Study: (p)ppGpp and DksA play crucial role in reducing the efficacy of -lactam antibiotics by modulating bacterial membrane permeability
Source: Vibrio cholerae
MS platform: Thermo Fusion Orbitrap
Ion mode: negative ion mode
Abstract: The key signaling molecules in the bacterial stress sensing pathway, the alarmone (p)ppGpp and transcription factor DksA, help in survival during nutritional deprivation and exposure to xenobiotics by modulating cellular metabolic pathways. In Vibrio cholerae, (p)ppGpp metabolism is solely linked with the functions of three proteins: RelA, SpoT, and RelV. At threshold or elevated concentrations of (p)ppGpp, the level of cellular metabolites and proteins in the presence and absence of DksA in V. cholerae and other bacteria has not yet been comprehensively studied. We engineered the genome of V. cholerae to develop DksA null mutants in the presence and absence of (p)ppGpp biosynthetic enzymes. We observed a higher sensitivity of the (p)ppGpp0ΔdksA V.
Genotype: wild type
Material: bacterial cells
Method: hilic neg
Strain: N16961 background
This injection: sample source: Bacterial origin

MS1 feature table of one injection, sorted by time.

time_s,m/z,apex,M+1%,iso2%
308,478.5651,8.2e3,-,-
308,672.4106,8.2e3,-,-
308,544.5128,8.0e3,-,-
308,394.6501,7.6e3,-,-
308,974.1324,7.6e3,-,-
308,186.8286,7.1e3,-,-
308,618.4456,7.1e3,-,-
308,338.6890,6.9e3,-,-
308,972.1342,6.5e3,-,-
308,412.6217,6.5e3,-,-
308,762.3169,6.0e3,-,-
308,194.9058,5.6e3,-,-
308,221.8425,5.5e3,-,-
308,372.9437,5.4e3,-,-
308,170.9111,5.3e3,-,-
308,694.3756,5.3e3,-,-
308,598.4783,5.1e3,-,-
308,674.4072,5.0e3,-,-
308,970.1381,5.0e3,-,-
308,157.8626,5.0e3,-,-
310,153.8685,5.1e4,-,-
310,131.0348,3.6e4,-,-
310,150.9802,2.7e4,-,-
310,262.8690,2.6e4,-,-
310,232.9755,2.2e4,-,-
310,259.8164,2.2e4,-,-
310,164.8393,2.0e4,-,-
310,279.8395,1.6e4,-,-
310,264.8661,1.5e4,-,-
310,542.5154,1.4e4,-,-
310,404.6324,1.4e4,-,-
310,158.8466,1.4e4,-,-
310,630.4249,1.3e4,-,-
310,222.9681,1.1e4,-,-
310,708.3519,8.8e3,-,-
310,214.9289,8.5e3,-,-
310,764.3129,7.8e3,-,-
310,560.4865,7.7e3,-,-
310,990.1059,7.4e3,-,-
310,612.4542,7.4e3,-,-
